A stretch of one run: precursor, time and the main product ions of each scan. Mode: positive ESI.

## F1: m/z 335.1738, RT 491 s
153.973 / 216, 163.150 / 281, 165.158 / 263, 173.132 / 203, 221.229 / 295, 237.219 / 198, 251.075 / 244, 256.075 / 235, 265.250 / 290, 276.194 / 198, 293.143 / 230, 295.051 / 235, 296.123 / 216, 297.017 / 263, 297.235 / 746, 303.302 / 999, 304.313 / 234, 317.281 / 476, 317.295 / 507, 319.297 / 286, 321.318 / 833, 322.315 / 239, 322.328 / 332, 335.178 / 930

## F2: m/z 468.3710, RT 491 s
155.111 / 802, 158.091 / 577, 173.133 / 493, 189.163 / 436, 203.128 / 464, 217.194 / 661, 270.198 / 464, 299.296 / 661, 301.152 / 422, 305.119 / 675, 326.276 / 464, 327.312 / 648, 354.436 / 422, 356.024 / 661, 364.957 / 464, 385.188 / 999, 386.194 / 717, 390.213 / 493, 391.282 / 648, 393.168 / 493, 409.249 / 577, 427.219 / 464, 427.257 / 478, 427.288 / 605, 429.200 / 619, 435.297 / 422

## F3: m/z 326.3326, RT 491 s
215.890 / 72, 217.882 / 62, 243.885 / 999, 244.892 / 78, 245.872 / 168, 245.883 / 403, 285.091 / 66, 285.103 / 214, 285.168 / 94, 312.229 / 62

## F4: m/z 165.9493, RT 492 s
155.972 / 999

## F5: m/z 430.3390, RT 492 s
311.295 / 999, 312.298 / 206

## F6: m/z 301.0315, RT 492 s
159.117 / 527, 162.993 / 550, 185.117 / 585, 214.095 / 550, 215.092 / 410, 217.884 / 515, 218.888 / 527, 233.848 / 410, 263.201 / 999, 283.268 / 539, 286.219 / 421, 287.065 / 398, 287.239 / 515, 292.127 / 468

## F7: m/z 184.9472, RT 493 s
164.129 / 799, 165.019 / 719, 168.169 / 999, 180.987 / 919

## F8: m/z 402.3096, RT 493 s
283.263 / 999, 284.268 / 163, 383.409 / 55

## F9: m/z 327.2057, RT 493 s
186.221 / 114, 243.878 / 301, 243.890 / 189, 244.891 / 116, 245.881 / 999, 246.879 / 243, 247.876 / 119, 285.104 / 227

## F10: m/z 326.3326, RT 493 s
215.896 / 79, 243.884 / 999, 244.887 / 66, 245.882 / 387, 246.885 / 57, 285.101 / 152

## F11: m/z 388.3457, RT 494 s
296.333 / 169, 339.391 / 87, 351.387 / 100, 369.393 / 999, 370.382 / 50, 370.399 / 114

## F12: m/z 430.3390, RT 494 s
311.296 / 999, 312.301 / 203

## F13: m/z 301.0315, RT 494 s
150.967 / 783, 153.057 / 566, 201.167 / 882, 217.885 / 999, 221.885 / 766, 259.131 / 483, 260.997 / 882, 282.256 / 516, 285.234 / 549, 286.150 / 483

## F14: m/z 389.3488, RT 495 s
185.049 / 56, 212.035 / 63, 223.074 / 97, 250.884 / 65, 251.108 / 56, 269.249 / 182, 270.253 / 70, 286.117 / 55, 288.814 / 76, 296.332 / 693, 297.335 / 93, 311.121 / 107, 311.136 / 83, 326.380 / 124, 331.145 / 90, 338.383 / 56, 340.394 / 61, 349.164 / 55, 349.189 / 91, 351.198 / 77, 351.281 / 59, 352.054 / 77, 370.398 / 999, 371.338 / 65, 371.403 / 80

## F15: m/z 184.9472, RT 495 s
159.125 / 922, 170.115 / 730, 171.097 / 999

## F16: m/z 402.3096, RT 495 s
283.264 / 999, 284.267 / 197

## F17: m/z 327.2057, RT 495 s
243.883 / 516, 244.888 / 385, 245.882 / 999, 285.105 / 245

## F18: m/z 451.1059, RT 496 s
172.145 / 110, 198.033 / 138, 213.173 / 160, 217.061 / 110, 219.141 / 188, 229.038 / 135, 239.067 / 104, 250.077 / 132, 257.238 / 113, 281.107 / 185, 301.140 / 126, 311.017 / 116, 324.195 / 123, 328.833 / 119, 352.945 / 157, 368.140 / 207, 371.159 / 999, 371.176 / 540, 372.166 / 383, 372.176 / 184, 382.415 / 104, 392.354 / 123, 408.191 / 141, 410.862 / 123, 411.172 / 116, 413.272 / 296, 424.231 / 110

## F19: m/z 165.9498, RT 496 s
150.063 / 736, 155.971 / 999

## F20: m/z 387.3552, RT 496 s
296.330 / 39, 338.380 / 48, 350.381 / 109, 351.381 / 48, 368.389 / 999, 369.392 / 283, 370.399 / 35

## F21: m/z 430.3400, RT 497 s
311.295 / 999, 312.300 / 183

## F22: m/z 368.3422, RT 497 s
161.130 / 194, 179.177 / 137, 189.166 / 171, 203.179 / 220, 217.195 / 261, 238.979 / 283, 268.254 / 435, 268.264 / 999, 273.270 / 176, 283.260 / 166, 286.903 / 171, 324.314 / 214, 324.329 / 458, 325.325 / 139, 327.145 / 178, 327.216 / 149, 327.232 / 144, 329.068 / 145, 329.164 / 173, 329.211 / 151, 331.229 / 173, 334.236 / 137, 338.379 / 546, 338.391 / 257, 368.339 / 167

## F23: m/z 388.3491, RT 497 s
180.166 / 32, 195.062 / 31, 196.122 / 41, 269.248 / 42, 276.244 / 33, 292.307 / 30, 296.332 / 240, 297.336 / 53, 339.379 / 131, 343.409 / 37, 346.248 / 39, 350.246 / 43, 351.374 / 45, 351.385 / 74, 353.399 / 39, 369.394 / 999, 370.404 / 35, 379.997 / 62, 388.345 / 55

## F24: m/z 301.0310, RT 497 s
159.117 / 370, 161.091 / 999, 173.125 / 322, 177.164 / 330, 182.122 / 621, 184.143 / 330, 193.903 / 354, 213.169 / 385, 219.887 / 433, 229.225 / 259, 249.887 / 259, 260.061 / 346, 262.148 / 267, 282.253 / 327, 283.194 / 543, 286.097 / 283, 287.136 / 259

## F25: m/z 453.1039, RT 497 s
163.073 / 85, 171.003 / 69, 216.030 / 77, 239.247 / 119, 241.082 / 69, 268.236 / 69, 305.162 / 92, 315.165 / 67, 320.111 / 133, 325.091 / 69, 333.732 / 67, 353.365 / 75, 371.163 / 999, 372.146 / 110, 372.167 / 361, 373.176 / 87, 373.950 / 87, 411.849 / 71, 412.123 / 90, 413.255 / 430, 413.274 / 606, 414.276 / 102, 415.174 / 90, 415.251 / 120, 415.275 / 175, 434.405 / 98, 437.327 / 81

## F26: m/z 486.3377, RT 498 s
159.181 / 407, 340.091 / 223, 341.279 / 373, 350.246 / 355, 351.274 / 197, 365.147 / 371, 365.178 / 280, 366.105 / 351, 367.104 / 651, 367.813 / 180, 371.046 / 334, 385.824 / 210, 407.115 / 202, 407.135 / 920, 408.113 / 729, 408.133 / 999, 408.230 / 188, 427.420 / 325, 429.204 / 278, 435.235 / 274, 444.315 / 300, 445.443 / 223, 447.261 / 215, 450.414 / 441, 450.435 / 214, 452.304 / 184, 468.444 / 287, 486.341 / 351

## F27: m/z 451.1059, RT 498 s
167.148 / 56, 171.008 / 70, 189.037 / 58, 191.037 / 79, 219.216 / 66, 223.091 / 65, 227.059 / 72, 255.181 / 106, 279.098 / 65, 287.121 / 79, 289.793 / 87, 323.192 / 82, 354.045 / 85, 355.111 / 81, 364.177 / 84, 365.165 / 68, 367.132 / 63, 369.107 / 60, 369.207 / 87, 370.182 / 125, 371.163 / 999, 372.171 / 128, 373.166 / 66, 385.181 / 63, 411.280 / 88, 413.249 / 88, 413.270 / 304, 413.296 / 57

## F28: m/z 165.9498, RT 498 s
151.115 / 999, 155.980 / 780

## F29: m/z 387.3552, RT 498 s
296.330 / 51, 296.346 / 33, 324.375 / 32, 338.384 / 56, 350.365 / 35, 350.386 / 79, 351.382 / 34, 368.389 / 999, 369.390 / 247, 370.398 / 35, 370.410 / 74

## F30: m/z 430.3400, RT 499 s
311.295 / 999, 312.297 / 176

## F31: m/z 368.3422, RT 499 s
187.144 / 196, 201.011 / 194, 233.224 / 227, 255.223 / 196, 257.228 / 171, 268.263 / 914, 269.269 / 225, 273.263 / 236, 288.875 / 199, 324.332 / 900, 325.324 / 213, 327.081 / 999, 328.092 / 285, 331.222 / 213, 333.282 / 194, 338.379 / 281

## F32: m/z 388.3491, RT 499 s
167.104 / 93, 179.079 / 106, 216.175 / 104, 234.088 / 93, 269.248 / 173, 277.102 / 89, 296.318 / 91, 296.333 / 274, 297.331 / 143, 298.347 / 122, 301.188 / 86, 307.168 / 173, 309.119 / 98, 316.223 / 126, 317.132 / 102, 339.396 / 186, 343.212 / 146, 346.213 / 106, 347.207 / 124, 349.221 / 104, 349.283 / 120, 351.386 / 113, 369.391 / 999, 369.406 / 288, 370.383 / 89, 370.399 / 189, 373.266 / 106

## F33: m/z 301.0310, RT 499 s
154.169 / 258, 167.112 / 508, 173.137 / 999, 176.867 / 241, 185.138 / 250, 188.110 / 646, 202.099 / 250, 212.235 / 594, 216.904 / 345, 218.885 / 319, 218.958 / 284, 219.879 / 241, 220.915 / 439, 225.180 / 327, 256.223 / 525, 260.074 / 446, 260.938 / 258, 261.096 / 319, 261.228 / 310, 285.169 / 284

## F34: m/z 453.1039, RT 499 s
177.027 / 94, 209.202 / 79, 254.245 / 81, 295.165 / 113, 301.133 / 137, 311.223 / 87, 334.180 / 100, 352.203 / 193, 352.347 / 91, 355.151 / 75, 357.142 / 221, 370.991 / 75, 371.163 / 999, 371.179 / 256, 372.170 / 131, 372.182 / 212, 373.183 / 155, 391.348 / 109, 396.414 / 81, 409.245 / 92, 413.163 / 94, 413.186 / 75, 413.269 / 743, 414.259 / 119, 414.282 / 121, 425.429 / 92, 437.426 / 75, 440.179 / 79

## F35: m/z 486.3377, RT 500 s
151.130 / 178, 189.044 / 106, 212.068 / 100, 212.130 / 106, 221.119 / 106, 246.227 / 142, 247.179 / 109, 255.224 / 106, 279.015 / 120, 287.157 / 173, 295.205 / 125, 297.143 / 148, 357.141 / 159, 365.137 / 353, 365.155 / 142, 366.111 / 712, 366.155 / 125, 367.107 / 766, 367.124 / 123, 406.134 / 134, 407.109 / 203, 407.142 / 999, 408.105 / 376, 408.125 / 279, 412.910 / 128, 444.201 / 104, 450.408 / 387, 486.341 / 120

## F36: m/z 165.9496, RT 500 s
165.055 / 10, 165.071 / 24, 165.083 / 7, 165.093 / 6, 165.133 / 15, 165.150 / 9, 165.983 / 999, 166.069 / 9, 166.083 / 11, 166.118 / 13

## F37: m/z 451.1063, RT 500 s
161.127 / 76, 163.000 / 69, 176.026 / 66, 177.020 / 77, 190.042 / 85, 191.036 / 329, 193.031 / 66, 199.037 / 115, 255.075 / 77, 278.187 / 69, 281.180 / 73, 288.150 / 132, 307.191 / 101, 318.197 / 82, 328.793 / 92, 361.226 / 76, 369.091 / 105, 369.207 / 97, 371.073 / 82, 371.148 / 247, 371.168 / 999, 371.206 / 68, 371.335 / 74, 379.022 / 71, 383.161 / 90, 413.265 / 178, 413.279 / 224, 435.361 / 66

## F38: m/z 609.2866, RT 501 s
177.171 / 74, 191.182 / 83, 199.146 / 210, 203.016 / 74, 228.207 / 85, 282.277 / 422, 283.264 / 452, 284.294 / 83, 310.315 / 999, 311.301 / 97, 339.224 / 90, 367.139 / 101, 371.162 / 76, 434.037 / 131, 437.247 / 88, 449.294 / 81, 461.012 / 150, 511.056 / 120, 533.228 / 95, 540.393 / 76, 550.521 / 145, 551.566 / 76, 570.201 / 122, 571.172 / 81, 572.582 / 76, 590.600 / 219, 590.623 / 115, 592.637 / 143

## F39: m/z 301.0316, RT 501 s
173.121 / 160, 173.134 / 999, 174.132 / 111, 183.119 / 88, 186.899 / 65, 199.148 / 82, 203.180 / 84, 217.879 / 90, 218.052 / 75, 221.021 / 67, 238.151 / 75, 240.092 / 88, 241.240 / 67, 255.218 / 450, 258.920 / 75, 261.240 / 218, 282.275 / 168, 283.179 / 108, 283.203 / 88, 283.214 / 181, 285.241 / 172

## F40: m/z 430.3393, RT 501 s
311.295 / 999, 312.299 / 168, 349.138 / 56

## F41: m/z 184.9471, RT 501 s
161.138 / 999, 166.016 / 832, 169.119 / 832, 172.975 / 999

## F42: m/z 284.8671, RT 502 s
176.053 / 144, 184.172 / 137, 191.183 / 110, 215.887 / 400, 217.882 / 116, 226.009 / 122, 229.219 / 244, 243.143 / 122, 243.250 / 192, 243.887 / 999, 244.014 / 303, 244.882 / 184, 245.883 / 266, 246.003 / 149

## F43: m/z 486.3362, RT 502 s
161.135 / 174, 175.026 / 384, 176.143 / 170, 189.036 / 259, 189.046 / 305, 287.160 / 654, 365.145 / 399, 366.113 / 207, 367.112 / 999, 407.128 / 579, 408.106 / 235, 408.127 / 673, 408.139 / 202, 450.418 / 866, 451.395 / 179, 451.420 / 196, 452.285 / 187

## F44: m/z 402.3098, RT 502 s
283.263 / 999, 284.269 / 125

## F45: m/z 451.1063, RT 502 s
175.005 / 130, 177.024 / 368, 187.025 / 187, 189.048 / 281, 191.040 / 537, 239.134 / 133, 240.157 / 193, 288.155 / 436, 289.151 / 184, 291.154 / 147, 291.170 / 139, 338.775 / 133, 346.278 / 167, 355.149 / 130, 369.105 / 476, 371.168 / 999, 372.160 / 173, 372.187 / 167, 385.952 / 133, 409.171 / 161, 410.260 / 170, 410.432 / 164, 413.255 / 206, 413.272 / 185, 414.283 / 218, 416.766 / 184, 434.914 / 173, 436.409 / 133

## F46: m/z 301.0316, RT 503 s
159.118 / 492, 173.132 / 999, 217.890 / 827, 219.048 / 730, 229.106 / 566, 241.053 / 507, 254.254 / 492, 255.205 / 596, 259.122 / 536, 260.097 / 671, 260.218 / 581, 261.119 / 522, 261.185 / 954, 261.231 / 580, 262.197 / 671, 264.852 / 611, 282.219 / 492, 283.267 / 581

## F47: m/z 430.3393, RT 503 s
311.294 / 999, 312.302 / 138

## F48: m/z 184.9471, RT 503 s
159.118 / 344, 165.088 / 448, 166.126 / 413, 167.145 / 413, 168.102 / 310, 178.996 / 430, 181.076 / 999

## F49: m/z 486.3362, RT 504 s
173.094 / 222, 189.040 / 479, 248.211 / 356, 285.253 / 226, 287.153 / 516, 287.166 / 345, 350.254 / 222, 365.150 / 522, 366.108 / 328, 367.104 / 605, 405.046 / 226, 407.134 / 999, 408.131 / 412, 445.242 / 264, 450.418 / 922, 451.416 / 637

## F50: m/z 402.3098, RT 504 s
283.264 / 999, 284.268 / 154, 383.408 / 51

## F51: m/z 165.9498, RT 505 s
155.971 / 999

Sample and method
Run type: blank
Method: UPLC-QTOF DDA MS/MS, 1 uL injection
Title: Zostera 171106 CDWpeak 150-1200mz
